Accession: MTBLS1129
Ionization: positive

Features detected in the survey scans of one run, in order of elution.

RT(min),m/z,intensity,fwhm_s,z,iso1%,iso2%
6.01,231.909,1.1e4,1,-,-,-
6.01,318.879,1.1e4,3,-,-,-
6.01,319.195,7.5e3,2,-,-,-
6.01,100.112,6.4e3,1,-,-,-
6.01,273.952,5.1e3,6,-,-,-
6.01,343.195,4.1e3,2,-,-,-
6.01,77.037,3.8e3,3,-,-,-
6.02,621.294,2.8e4,4,1,22,-
6.02,627.295,1.4e4,3,-,-,-
6.02,589.795,1.0e4,3,2,89,-
6.02,582.302,5.6e3,3,-,-,-
6.02,603.533,4.8e3,35,1,43,-
6.02,281.642,4.5e3,3,-,-,-
6.02,271.660,2.5e4,3,2,45,-
6.02,321.624,2.4e4,3,-,-,-
6.02,539.311,2.2e4,3,2,54,-
6.02,558.294,2.0e4,2,1,23,-
6.02,483.248,1.7e4,2,-,-,-
6.02,520.873,1.5e4,2,-,-,-
6.02,542.558,1.4e4,2,-,-,-
6.02,628.292,1.2e4,3,1,28,-
6.02,322.131,1.0e4,3,-,-,-
6.02,313.634,9.4e3,3,2,40,-
6.02,459.355,8.1e3,3,-,-,-
6.02,551.311,8.1e3,2,2,59,-
6.02,544.577,7.3e3,2,-,-,-
6.02,588.315,6.4e3,3,1,37,-
6.02,333.623,4.8e3,3,-,-,-
6.02,240.099,4.3e3,3,-,-,-
6.02,322.638,4.2e3,4,2,35,-
6.02,581.797,3.9e3,3,-,-,-
6.02,550.300,3.8e3,2,2,64,-
6.02,507.243,3.7e3,2,-,-,-
6.03,279.821,1.3e4,3,-,-,-
6.03,349.102,8.8e3,6,2,36,-
6.03,327.076,5.3e3,3,-,-,-
6.03,283.657,5.3e3,3,-,-,-
6.05,436.282,6.7e3,4,-,-,-
6.06,369.351,9.9e3,61,-,-,-
6.09,237.002,4.0e3,3,-,-,-
